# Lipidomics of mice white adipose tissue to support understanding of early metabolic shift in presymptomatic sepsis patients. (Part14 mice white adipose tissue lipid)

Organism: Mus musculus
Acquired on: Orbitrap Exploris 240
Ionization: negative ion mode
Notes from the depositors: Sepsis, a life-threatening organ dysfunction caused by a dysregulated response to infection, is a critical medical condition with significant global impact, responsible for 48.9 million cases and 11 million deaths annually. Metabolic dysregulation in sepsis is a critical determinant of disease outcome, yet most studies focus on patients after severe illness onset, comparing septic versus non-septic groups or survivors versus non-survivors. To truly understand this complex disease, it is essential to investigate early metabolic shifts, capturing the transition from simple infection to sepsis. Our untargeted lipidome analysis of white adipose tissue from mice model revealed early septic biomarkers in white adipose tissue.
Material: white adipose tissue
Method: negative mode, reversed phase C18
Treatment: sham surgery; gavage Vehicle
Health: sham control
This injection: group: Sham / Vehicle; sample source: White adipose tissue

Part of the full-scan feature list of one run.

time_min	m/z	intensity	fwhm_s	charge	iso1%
12.20	1138.064	3.7e5	12	1	78
12.20	1136.065	2.7e5	11	1	99
12.20	1110.121	1.9e5	11	1	84
12.20	1001.171	1.8e5	9	1	88
12.22	1102.087	4.8e5	13	1	77
12.22	1092.058	2.6e5	12	1	85
12.22	1090.060	1.9e5	11	-	-
12.22	829.643	1.7e5	13	-	-
12.22	704.304	1.4e5	11	1	37
12.23	776.559	2.8e5	12	-	-
12.28	1025.162	5.3e5	14	-	-
12.29	303.939	2.1e5	88	-	-
12.29	305.936	1.5e5	86	-	-
12.30	1198.029	1.6e5	11	-	-
12.33	1026.162	4.8e5	15	1	101
12.33	806.591	3.3e5	15	1	42
12.34	1199.029	1.4e5	11	1	87
12.41	207.837	6.0e5	91	-	-
12.41	205.840	5.9e5	90	-	-
12.55	723.483	1.6e5	12	-	-
12.56	726.325	9.9e5	14	1	42
12.57	730.320	3.1e5	14	-	-
12.60	655.496	3.7e5	10	1	38
12.60	727.458	2.1e5	12	1	37
12.61	1096.105	1.3e5	11	1	75
12.62	736.354	4.6e5	15	1	47
12.62	1008.236	1.5e5	11	-	-
12.63	857.665	1.4e5	12	-	-
12.64	1070.206	2.0e5	11	1	55
12.64	1105.141	1.9e5	10	1	90
12.64	1009.234	1.7e5	10	1	68
12.64	1042.136	1.3e5	13	1	89
12.65	1036.096	9.0e5	14	1	83
12.65	1026.162	6.2e5	10	1	89
12.65	1025.162	5.9e5	10	-	-
12.65	1064.186	5.4e5	11	1	93
12.65	1140.154	2.1e5	10	1	87
12.65	1061.147	1.3e5	10	-	-
12.67	726.544	5.7e5	13	1	49
12.67	1034.097	5.4e5	14	1	87
12.67	1162.052	1.7e5	13	1	79
12.67	1104.141	1.5e5	10	-	-
12.68	1007.235	2.0e5	10	-	-
12.68	1068.201	1.8e5	12	1	85
12.69	855.659	7.6e5	13	1	57
12.69	1142.148	1.4e5	12	-	-
12.70	834.613	3.4e5	16	1	26
12.70	1160.054	1.4e5	13	1	88
12.71	1052.172	1.8e5	12	-	-
12.72	756.554	2.1e5	13	-	-
12.72	962.564	1.3e5	16	-	-
12.74	833.610	1.2e6	16	-	-
12.74	900.594	2.5e5	14	1	52
12.75	829.643	4.3e5	13	1	50
12.75	1053.170	1.8e5	13	-	-
12.76	1072.094	2.2e5	9	1	63
12.76	1051.176	1.6e5	10	-	-
12.76	1071.095	1.4e5	9	-	-
12.78	1062.066	2.6e5	10	1	69
12.78	341.049	2.5e5	119	-	-
12.80	1060.067	1.9e5	11	1	97
12.80	1070.094	1.9e5	11	-	-
12.84	1092.058	8.3e5	8	1	78
12.84	1090.060	5.6e5	8	1	95
12.86	1084.173	4.1e5	12	1	46
12.86	1007.167	1.6e5	12	1	66
12.87	257.819	2.0e5	141	-	-
12.87	1096.053	1.5e5	8	1	52
12.97	794.570	4.0e5	12	1	52
13.03	261.892	2.8e5	125	-	-
13.03	263.889	1.9e5	124	-	-
13.04	1057.224	1.8e5	13	1	98
13.05	1059.223	2.0e5	10	1	44
13.06	1116.138	1.6e5	10	1	67
13.07	600.513	1.8e5	7	-	-
13.08	1100.088	9.6e5	5	1	106
13.08	1092.057	5.2e5	5	1	74
13.08	610.541	4.6e5	8	1	41
13.08	1091.061	3.8e5	4	-	-
13.08	1090.060	3.4e5	3	-	-
13.08	504.135	2.0e5	24	-	-
13.08	1289.173	1.6e5	11	1	102
13.08	1137.071	1.3e5	4	1	89
13.09	1110.117	7.1e5	5	1	101
13.09	1161.054	3.2e5	3	1	92
13.09	1038.196	2.0e5	5	1	79
13.09	1024.177	1.9e5	5	-	-
13.09	1152.022	1.6e5	3	1	80
13.09	1037.195	1.6e5	5	-	-
13.09	1129.174	1.5e5	3	-	-
13.09	627.531	1.2e5	7	-	-
13.10	1063.137	7.5e5	4	1	67
13.10	1061.139	5.2e5	4	1	83
13.10	1090.154	3.4e5	3	1	54
13.10	855.658	2.3e5	10	1	57
13.10	1160.053	2.1e5	5	-	-
13.10	1170.083	1.4e5	5	1	112
13.10	728.558	1.4e5	5	-	-
13.10	859.625	1.3e5	6	-	-
13.10	1294.164	1.2e5	5	-	-
13.12	1229.204	2.9e5	8	1	102
13.12	1153.189	1.8e5	5	-	-
13.12	921.150	1.6e5	5	-	-
13.12	1152.189	1.4e5	3	-	-
13.12	726.543	1.3e5	6	-	-
13.13	803.105	9.6e5	5	-	-
13.13	805.104	6.2e5	5	1	50
13.13	1016.197	3.9e5	6	1	50
13.13	493.242	3.2e5	22	1	40
13.13	897.153	3.0e5	6	1	52
13.13	512.166	1.8e5	26	-	-
13.13	798.345	1.6e5	4	-	-
13.14	756.336	7.6e5	5	1	36
13.14	829.643	3.3e5	6	1	41
13.14	775.347	2.5e5	5	1	43
13.14	365.884	1.9e5	12	-	-
13.14	671.483	1.6e5	4	-	-
13.14	1102.171	1.4e5	5	-	-
13.15	325.184	8.2e5	8	-	-
13.15	749.499	7.6e5	3	1	44
13.15	491.359	5.6e5	4	1	38
13.15	494.106	4.5e5	3	-	-
13.15	1025.247	2.8e5	3	-	-
13.15	297.153	2.7e5	12	-	-
13.15	226.966	2.5e5	3	-	-
13.15	508.876	2.5e5	5	-	-
13.15	1098.202	1.9e5	3	-	-
13.15	1099.190	1.9e5	3	-	-
13.15	502.859	1.8e5	5	-	-
13.15	698.501	1.7e5	6	-	-
13.15	496.104	1.7e5	6	-	-
13.15	1097.205	1.5e5	5	-	-
13.15	246.852	1.5e5	3	-	-
13.15	797.480	1.3e5	3	-	-
13.16	772.398	9.8e5	4	1	59
13.16	1236.144	7.5e5	8	1	108
13.16	1235.145	6.0e5	9	-	-
13.16	339.200	5.6e5	13	1	19
13.16	421.226	5.3e5	3	-	-
13.16	1085.217	4.9e5	4	-	-
13.16	440.889	4.7e5	13	-	-
13.16	248.960	4.3e5	4	-	-
13.16	492.109	4.2e5	5	-	-
13.16	1223.182	4.0e5	5	1	69
13.16	1145.093	3.6e5	4	1	108
13.16	239.903	2.5e5	5	-	-
13.16	371.065	2.2e5	4	-	-
13.16	952.234	2.2e5	3	1	77
13.16	1309.873	1.8e5	3	-	-
13.16	248.849	1.6e5	3	-	-
13.16	725.478	1.5e5	3	-	-
13.16	522.195	1.3e5	6	-	-
13.16	1217.131	1.2e5	5	-	-
13.17	627.476	7.8e5	3	1	49
13.17	753.473	7.2e5	5	1	39
13.17	1086.219	5.4e5	4	-	-
13.17	683.172	4.5e5	3	1	66
13.17	691.425	2.4e5	3	-	-
13.19	1239.141	7.8e5	7	-	-
13.19	1238.142	6.1e5	9	-	-
13.20	201.071	7.7e5	5	-	-
13.20	955.121	5.7e5	8	-	-
13.20	879.213	5.1e5	6	-	-
13.20	227.492	4.1e5	7	-	-
13.20	1241.138	4.0e5	3	-	-
13.21	1216.104	9.7e5	4	1	85
13.21	1125.268	7.0e5	5	1	111
13.21	1215.106	5.5e5	3	-	-
13.21	803.196	5.3e5	6	-	-
13.21	877.202	4.5e5	5	1	86
13.22	203.074	9.4e5	5	-	-
13.22	1139.152	7.8e5	3	-	-
13.22	1141.153	7.1e5	3	-	-
13.22	1144.158	4.9e5	3	-	-
13.22	1227.152	4.7e5	5	-	-
13.22	878.217	4.6e5	7	-	-
13.23	858.622	8.3e5	5	1	74
13.23	935.112	6.9e5	10	1	87
13.23	981.117	4.4e5	7	-	-
13.23	227.495	4.0e5	8	-	-
13.25	1194.156	7.5e5	6	-	-
13.25	953.122	5.4e5	7	1	89
13.25	310.931	5.3e5	14	-	-
13.25	880.529	5.1e5	4	-	-
13.25	288.936	4.5e5	14	-	-
13.25	297.153	4.0e5	6	-	-
13.26	663.520	8.1e5	3	-	-
13.26	421.226	4.8e5	4	-	-
13.26	922.151	4.2e5	3	-	-
13.27	242.943	9.3e5	14	-	-
13.27	1223.183	7.9e5	6	1	66
13.27	1221.185	7.3e5	6	-	-
13.27	770.570	7.1e5	5	1	42
13.27	636.557	6.7e5	5	-	-
13.27	311.169	6.6e5	18	-	-
13.27	1039.213	3.0e5	5	-	-
13.27	371.065	2.7e5	5	-	-
13.27	952.230	1.8e5	3	-	-
13.28	778.356	1.1e6	5	1	35
13.28	798.414	1.1e6	3	-	-
